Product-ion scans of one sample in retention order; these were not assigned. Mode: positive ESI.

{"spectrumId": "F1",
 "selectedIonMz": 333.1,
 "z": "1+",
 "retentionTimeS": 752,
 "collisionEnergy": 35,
 "peaks": [[170.1, 5], [171.1, 3], [185.4, 7], [186.2, 71], [189.1, 3], [245.0, 10], [246.1, 2], [261.0, 100], [262.0, 6], [314.9, 73], [316.0, 8]]}

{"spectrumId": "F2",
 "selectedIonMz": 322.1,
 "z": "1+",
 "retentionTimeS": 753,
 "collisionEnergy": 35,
 "peaks": [[158.0, 5], [175.0, 2], [176.1, 12], [193.1, 100], [194.1, 7], [233.2, 4], [304.1, 7]]}

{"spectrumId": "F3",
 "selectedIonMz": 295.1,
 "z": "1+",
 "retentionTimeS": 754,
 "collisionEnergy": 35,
 "peaks": [[130.0, 4], [148.1, 100], [249.1, 31], [250.2, 4]]}

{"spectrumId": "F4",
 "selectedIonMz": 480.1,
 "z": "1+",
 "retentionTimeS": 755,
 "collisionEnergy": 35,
 "peaks": [[261.0, 3], [333.0, 100], [333.9, 4]]}

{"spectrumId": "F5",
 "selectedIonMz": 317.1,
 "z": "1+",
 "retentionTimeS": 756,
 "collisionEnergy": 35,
 "peaks": [[170.0, 100]]}

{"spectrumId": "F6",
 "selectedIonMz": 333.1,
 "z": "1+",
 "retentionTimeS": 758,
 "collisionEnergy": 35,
 "peaks": [[170.1, 3], [186.0, 83], [189.1, 3], [245.0, 3], [261.0, 100], [262.0, 5], [314.4, 9], [315.0, 63], [316.1, 8]]}

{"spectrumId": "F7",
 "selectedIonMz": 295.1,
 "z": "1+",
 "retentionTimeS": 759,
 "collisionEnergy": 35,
 "peaks": [[130.0, 3], [148.1, 100], [249.0, 28], [250.0, 5]]}

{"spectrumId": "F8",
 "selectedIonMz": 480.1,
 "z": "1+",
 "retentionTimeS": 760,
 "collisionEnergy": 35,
 "peaks": [[261.0, 4], [315.0, 3], [332.9, 100], [333.9, 3], [440.1, 3]]}

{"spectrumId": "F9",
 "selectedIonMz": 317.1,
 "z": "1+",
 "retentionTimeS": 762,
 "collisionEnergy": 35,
 "peaks": [[170.1, 100]]}

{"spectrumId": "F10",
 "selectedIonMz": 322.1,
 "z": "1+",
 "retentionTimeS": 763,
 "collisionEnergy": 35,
 "peaks": [[158.0, 6], [175.1, 3], [176.1, 14], [193.1, 100], [194.1, 8], [233.0, 4], [304.3, 5]]}

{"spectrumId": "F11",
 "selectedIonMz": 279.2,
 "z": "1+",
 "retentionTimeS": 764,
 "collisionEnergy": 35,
 "peaks": [[86.1, 6], [88.0, 2], [130.0, 5], [132.1, 77], [148.0, 100]]}

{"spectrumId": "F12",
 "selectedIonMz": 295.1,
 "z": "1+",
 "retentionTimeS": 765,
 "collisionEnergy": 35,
 "peaks": [[130.0, 3], [148.1, 100], [249.1, 27], [250.1, 4]]}

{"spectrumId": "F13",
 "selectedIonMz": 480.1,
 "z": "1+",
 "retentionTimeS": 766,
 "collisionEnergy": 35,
 "peaks": [[261.1, 3], [315.1, 2], [332.9, 100], [334.0, 4]]}

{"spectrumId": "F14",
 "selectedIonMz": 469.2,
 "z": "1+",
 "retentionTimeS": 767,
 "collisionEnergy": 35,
 "peaks": [[219.0, 6], [306.1, 10], [319.0, 26], [320.1, 21], [321.0, 46], [322.1, 31], [334.1, 5], [336.9, 8], [339.0, 6], [363.0, 13], [364.0, 10], [388.2, 9], [394.1, 5], [396.0, 47], [449.3, 16], [450.0, 100], [451.0, 33], [452.0, 13]]}

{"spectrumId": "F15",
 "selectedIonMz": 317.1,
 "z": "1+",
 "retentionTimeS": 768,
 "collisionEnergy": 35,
 "peaks": [[170.0, 100]]}

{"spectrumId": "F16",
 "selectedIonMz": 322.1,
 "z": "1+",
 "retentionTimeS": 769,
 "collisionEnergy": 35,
 "peaks": [[158.0, 5], [175.0, 3], [176.0, 12], [193.1, 100], [194.2, 7], [233.0, 4], [304.1, 6]]}

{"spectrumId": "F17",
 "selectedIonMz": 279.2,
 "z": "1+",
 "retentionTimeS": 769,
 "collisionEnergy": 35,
 "peaks": [[86.1, 6], [88.1, 2], [130.0, 4], [132.1, 76], [148.0, 100]]}

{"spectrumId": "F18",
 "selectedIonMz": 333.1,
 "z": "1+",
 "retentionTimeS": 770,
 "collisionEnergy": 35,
 "peaks": [[186.0, 100], [189.0, 2], [261.0, 64], [262.1, 2], [314.9, 50], [316.1, 3]]}

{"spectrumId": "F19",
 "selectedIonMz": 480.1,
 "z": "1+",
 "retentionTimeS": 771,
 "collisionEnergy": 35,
 "peaks": [[261.1, 3], [315.0, 3], [332.9, 100], [334.0, 3]]}

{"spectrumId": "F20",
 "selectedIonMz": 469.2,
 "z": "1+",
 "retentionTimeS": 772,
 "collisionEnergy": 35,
 "peaks": [[221.0, 4], [289.0, 4], [305.6, 5], [318.9, 30], [319.9, 20], [320.9, 66], [322.1, 10], [339.1, 10], [346.5, 3], [363.1, 9], [386.1, 8], [388.0, 4], [394.8, 4], [395.9, 39], [397.0, 4], [449.9, 100], [451.1, 11], [451.9, 9]]}

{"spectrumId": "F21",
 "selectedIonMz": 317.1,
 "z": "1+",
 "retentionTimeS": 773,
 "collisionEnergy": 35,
 "peaks": [[170.1, 100]]}

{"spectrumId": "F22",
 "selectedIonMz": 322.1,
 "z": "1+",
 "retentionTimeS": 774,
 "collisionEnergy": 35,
 "peaks": [[158.0, 6], [175.1, 3], [176.1, 11], [193.0, 100], [194.2, 7], [233.1, 4], [304.2, 6]]}

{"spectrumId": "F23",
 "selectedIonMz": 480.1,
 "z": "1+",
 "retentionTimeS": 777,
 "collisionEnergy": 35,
 "peaks": [[261.0, 4], [315.1, 2], [333.0, 100], [334.0, 4], [440.0, 3]]}

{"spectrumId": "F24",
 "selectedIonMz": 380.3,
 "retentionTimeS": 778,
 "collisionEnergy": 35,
 "peaks": [[132.2, 3], [173.1, 4], [219.2, 2], [249.1, 100], [250.2, 6], [309.9, 6], [310.9, 24], [311.9, 51], [313.0, 6]]}

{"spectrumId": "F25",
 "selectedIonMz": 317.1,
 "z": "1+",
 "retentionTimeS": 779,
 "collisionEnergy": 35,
 "peaks": [[170.0, 100]]}

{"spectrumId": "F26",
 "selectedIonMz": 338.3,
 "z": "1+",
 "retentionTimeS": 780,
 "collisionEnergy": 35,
 "peaks": [[132.1, 100], [133.1, 7], [151.0, 4], [192.2, 9], [206.3, 15], [207.1, 72], [208.1, 5], [319.0, 2]]}

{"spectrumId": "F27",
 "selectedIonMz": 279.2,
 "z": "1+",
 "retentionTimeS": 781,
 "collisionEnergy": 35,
 "peaks": [[86.1, 5], [88.1, 2], [130.0, 4], [132.1, 83], [148.0, 100]]}

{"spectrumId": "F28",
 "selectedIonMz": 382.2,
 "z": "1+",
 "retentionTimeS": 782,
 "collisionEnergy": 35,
 "peaks": [[132.1, 22], [173.0, 4], [174.1, 3], [249.1, 90], [250.1, 100], [251.1, 11], [312.0, 4], [313.0, 13], [313.9, 11]]}

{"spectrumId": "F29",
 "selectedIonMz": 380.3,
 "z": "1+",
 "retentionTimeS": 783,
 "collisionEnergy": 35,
 "peaks": [[132.1, 2], [173.1, 6], [249.0, 100], [250.0, 5], [310.0, 2], [311.0, 6], [312.0, 17]]}

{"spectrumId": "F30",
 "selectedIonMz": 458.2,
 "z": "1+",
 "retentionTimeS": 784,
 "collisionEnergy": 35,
 "peaks": [[132.1, 100], [133.2, 4], [231.2, 5], [253.2, 20], [265.2, 3], [294.6, 3], [309.1, 10], [311.1, 33], [325.1, 20], [326.0, 39], [327.1, 90], [328.2, 18], [360.3, 3], [395.0, 20], [396.0, 8], [397.1, 13], [439.0, 13], [440.9, 4]]}

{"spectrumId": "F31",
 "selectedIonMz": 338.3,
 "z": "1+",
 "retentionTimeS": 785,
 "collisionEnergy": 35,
 "peaks": [[132.1, 100], [133.1, 6], [206.3, 14], [207.1, 68], [208.1, 5]]}

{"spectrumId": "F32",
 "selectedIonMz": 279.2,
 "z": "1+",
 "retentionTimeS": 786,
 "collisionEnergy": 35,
 "peaks": [[86.2, 6], [130.1, 3], [132.1, 75], [148.0, 100]]}

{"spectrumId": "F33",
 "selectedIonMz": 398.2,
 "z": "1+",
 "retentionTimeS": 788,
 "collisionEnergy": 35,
 "peaks": [[132.0, 100], [172.1, 4], [218.0, 13], [236.0, 10], [266.0, 3], [335.1, 3]]}

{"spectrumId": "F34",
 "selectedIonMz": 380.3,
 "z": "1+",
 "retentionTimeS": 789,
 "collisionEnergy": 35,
 "peaks": [[132.1, 3], [173.1, 4], [249.1, 100], [250.1, 4], [309.9, 3], [311.0, 8], [311.9, 21], [312.9, 3]]}

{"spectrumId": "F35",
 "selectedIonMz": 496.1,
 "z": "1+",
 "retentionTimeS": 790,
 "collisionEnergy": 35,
 "peaks": [[158.1, 2], [176.2, 3], [193.0, 25], [322.1, 100], [323.1, 9], [349.0, 2], [364.0, 4], [367.1, 78], [368.2, 7]]}

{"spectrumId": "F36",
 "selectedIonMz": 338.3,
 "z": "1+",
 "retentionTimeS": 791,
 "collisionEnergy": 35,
 "peaks": [[132.1, 100], [133.2, 7], [151.1, 2], [207.0, 63], [208.1, 4]]}

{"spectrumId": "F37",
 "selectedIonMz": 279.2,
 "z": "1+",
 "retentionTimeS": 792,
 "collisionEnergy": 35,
 "peaks": [[86.1, 6], [88.0, 2], [130.0, 3], [132.1, 75], [148.0, 100], [149.1, 2]]}

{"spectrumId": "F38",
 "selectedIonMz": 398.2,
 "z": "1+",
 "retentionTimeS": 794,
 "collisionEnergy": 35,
 "peaks": [[132.1, 100]]}

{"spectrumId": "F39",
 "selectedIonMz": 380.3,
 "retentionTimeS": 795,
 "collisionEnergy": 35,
 "peaks": [[132.1, 3], [173.1, 4], [249.0, 100], [250.1, 6], [310.0, 5], [311.0, 19], [312.0, 41], [313.0, 6]]}

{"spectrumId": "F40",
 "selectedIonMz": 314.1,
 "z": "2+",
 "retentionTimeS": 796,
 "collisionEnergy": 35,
 "peaks": [[130.1, 81], [240.6, 18], [249.6, 55], [250.3, 15], [273.5, 8], [276.6, 14], [282.6, 30], [283.4, 6], [305.5, 75], [306.3, 17], [369.1, 100], [370.1, 14], [371.1, 8], [409.1, 8], [498.1, 65], [499.1, 15], [500.2, 7], [538.2, 7]]}

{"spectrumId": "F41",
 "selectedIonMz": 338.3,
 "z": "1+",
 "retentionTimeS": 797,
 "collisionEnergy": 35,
 "peaks": [[132.1, 100], [133.1, 7], [151.1, 2], [207.1, 70], [208.2, 6], [264.1, 2], [297.2, 2]]}

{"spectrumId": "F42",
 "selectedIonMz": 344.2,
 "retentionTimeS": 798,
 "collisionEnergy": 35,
 "peaks": [[164.9, 11], [194.9, 9], [258.7, 3], [268.8, 2], [276.2, 2], [294.9, 100], [325.9, 2], [326.7, 52]]}

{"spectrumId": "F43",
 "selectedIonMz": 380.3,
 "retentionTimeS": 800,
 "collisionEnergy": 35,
 "peaks": [[132.2, 2], [173.0, 4], [249.0, 77], [250.0, 5], [310.0, 17], [311.0, 49], [312.0, 100], [313.1, 13]]}

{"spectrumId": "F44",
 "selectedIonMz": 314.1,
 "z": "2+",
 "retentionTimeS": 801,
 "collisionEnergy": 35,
 "peaks": [[130.0, 78], [180.2, 6], [240.7, 15], [249.7, 68], [273.6, 14], [276.7, 25], [282.7, 35], [296.6, 15], [305.4, 74], [306.3, 17], [369.1, 100], [370.2, 20], [371.1, 9], [409.2, 11], [498.1, 70], [499.1, 11], [500.3, 7], [538.1, 8]]}

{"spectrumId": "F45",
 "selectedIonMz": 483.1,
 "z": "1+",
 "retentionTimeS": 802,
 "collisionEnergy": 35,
 "peaks": [[273.1, 2], [334.9, 100], [335.9, 6], [441.0, 2], [442.0, 6]]}

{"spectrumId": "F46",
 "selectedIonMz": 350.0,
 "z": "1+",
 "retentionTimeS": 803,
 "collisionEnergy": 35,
 "peaks": [[216.0, 3], [227.2, 3], [259.9, 24], [263.0, 2], [287.0, 11], [287.7, 36], [288.9, 77], [290.8, 2], [305.8, 100], [306.8, 4], [317.2, 3], [332.8, 3]]}

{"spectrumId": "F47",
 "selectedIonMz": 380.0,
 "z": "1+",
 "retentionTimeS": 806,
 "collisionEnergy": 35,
 "peaks": [[249.1, 8], [310.0, 39], [310.9, 44], [311.9, 100], [313.0, 11]]}

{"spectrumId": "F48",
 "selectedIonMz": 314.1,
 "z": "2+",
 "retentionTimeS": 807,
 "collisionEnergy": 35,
 "peaks": [[130.0, 83], [240.7, 14], [249.6, 61], [250.4, 14], [273.9, 10], [276.7, 16], [282.7, 30], [296.7, 10], [305.7, 78], [369.2, 100], [370.2, 15], [371.2, 10], [409.0, 9], [498.2, 64], [499.1, 13], [500.2, 9], [538.2, 9], [552.3, 9]]}

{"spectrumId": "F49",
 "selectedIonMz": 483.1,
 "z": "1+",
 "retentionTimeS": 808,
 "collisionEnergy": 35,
 "peaks": [[273.1, 2], [335.0, 100], [336.0, 5], [441.0, 2], [441.9, 5]]}

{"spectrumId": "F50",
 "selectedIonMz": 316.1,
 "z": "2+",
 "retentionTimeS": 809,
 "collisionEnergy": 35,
 "peaks": [[130.0, 28], [131.0, 7], [235.1, 4], [241.9, 100], [242.7, 2], [249.5, 6], [250.3, 25], [274.4, 5], [277.2, 8], [283.3, 16], [297.0, 3], [306.2, 31], [369.2, 13], [370.1, 14], [371.1, 13], [498.0, 5], [499.1, 18], [500.1, 9]]}

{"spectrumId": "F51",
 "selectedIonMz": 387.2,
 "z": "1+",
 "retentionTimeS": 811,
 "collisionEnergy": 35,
 "peaks": [[155.0, 23], [172.1, 12], [189.1, 49], [190.1, 4], [199.1, 23], [246.1, 3], [270.2, 4], [272.2, 4], [284.2, 6], [296.1, 4], [325.2, 8], [326.4, 3], [328.2, 9], [343.2, 100], [344.2, 17], [351.1, 3], [369.3, 58], [370.4, 12]]}

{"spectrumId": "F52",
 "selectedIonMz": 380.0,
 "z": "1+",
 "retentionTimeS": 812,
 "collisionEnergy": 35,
 "peaks": [[249.2, 9], [310.0, 30], [310.9, 43], [311.9, 100], [312.9, 14], [360.1, 2], [361.0, 2]]}

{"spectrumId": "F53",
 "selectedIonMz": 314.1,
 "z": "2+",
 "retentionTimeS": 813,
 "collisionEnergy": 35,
 "peaks": [[130.0, 83], [240.7, 19], [249.6, 66], [250.4, 18], [276.7, 27], [282.5, 36], [283.3, 10], [305.0, 15], [305.7, 77], [306.7, 10], [369.1, 100], [370.1, 16], [371.2, 13], [395.0, 6], [498.1, 71], [499.1, 17], [500.2, 11], [538.2, 9]]}

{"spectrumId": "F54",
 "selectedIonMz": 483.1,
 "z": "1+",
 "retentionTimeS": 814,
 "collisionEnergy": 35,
 "peaks": [[273.0, 3], [334.9, 100], [335.9, 5], [439.9, 2], [441.0, 3], [442.0, 9]]}

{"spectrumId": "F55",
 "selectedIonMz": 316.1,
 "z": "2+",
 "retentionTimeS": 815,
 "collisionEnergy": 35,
 "peaks": [[130.1, 50], [131.0, 15], [241.2, 11], [242.0, 100], [249.5, 10], [250.4, 41], [277.1, 9], [277.8, 10], [283.3, 15], [306.0, 39], [306.6, 15], [307.4, 7], [369.1, 27], [370.1, 33], [371.1, 22], [498.1, 12], [499.0, 37], [500.1, 24]]}

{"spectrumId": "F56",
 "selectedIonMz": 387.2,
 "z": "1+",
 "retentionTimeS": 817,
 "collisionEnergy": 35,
 "peaks": [[155.1, 20], [171.3, 4], [172.1, 8], [189.2, 46], [190.1, 5], [199.2, 19], [200.2, 3], [270.3, 4], [272.3, 3], [284.3, 6], [325.2, 9], [327.2, 3], [328.3, 7], [343.2, 100], [344.3, 17], [351.2, 3], [369.2, 45], [370.2, 11]]}

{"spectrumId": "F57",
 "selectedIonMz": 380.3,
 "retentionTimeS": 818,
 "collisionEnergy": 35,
 "peaks": [[173.1, 2], [249.1, 66], [310.0, 13], [311.0, 41], [312.0, 100], [313.0, 14]]}

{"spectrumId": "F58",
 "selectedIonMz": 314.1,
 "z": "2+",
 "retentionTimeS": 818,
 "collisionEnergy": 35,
 "peaks": [[130.1, 91], [131.1, 8], [240.8, 16], [249.5, 47], [250.4, 15], [276.6, 14], [282.5, 29], [283.3, 17], [305.1, 15], [305.7, 72], [306.8, 7], [369.1, 100], [370.1, 16], [371.2, 16], [498.1, 63], [499.1, 12], [538.2, 10], [552.6, 6]]}

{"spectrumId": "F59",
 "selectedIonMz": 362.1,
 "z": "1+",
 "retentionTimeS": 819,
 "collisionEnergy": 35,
 "peaks": [[136.0, 100], [137.0, 9], [299.0, 10], [299.9, 2], [301.0, 7]]}

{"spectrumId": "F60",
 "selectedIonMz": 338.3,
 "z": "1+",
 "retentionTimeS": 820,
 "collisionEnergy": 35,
 "peaks": [[130.1, 3], [132.0, 86], [133.0, 7], [151.1, 5], [176.2, 15], [177.1, 2], [207.0, 100], [208.1, 8], [249.0, 3], [265.1, 2], [275.0, 4], [277.0, 2], [297.1, 4], [319.0, 3], [321.1, 2]]}

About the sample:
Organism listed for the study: Lotus japonicus
MS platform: LTQ-FT (Thermo Fisher Scientific)
Sample: tissue: flower; ecotype: MG-20; organism: Lotus japonicus
Study: Metabolic profiling of flavonoids in Lotus japonicus
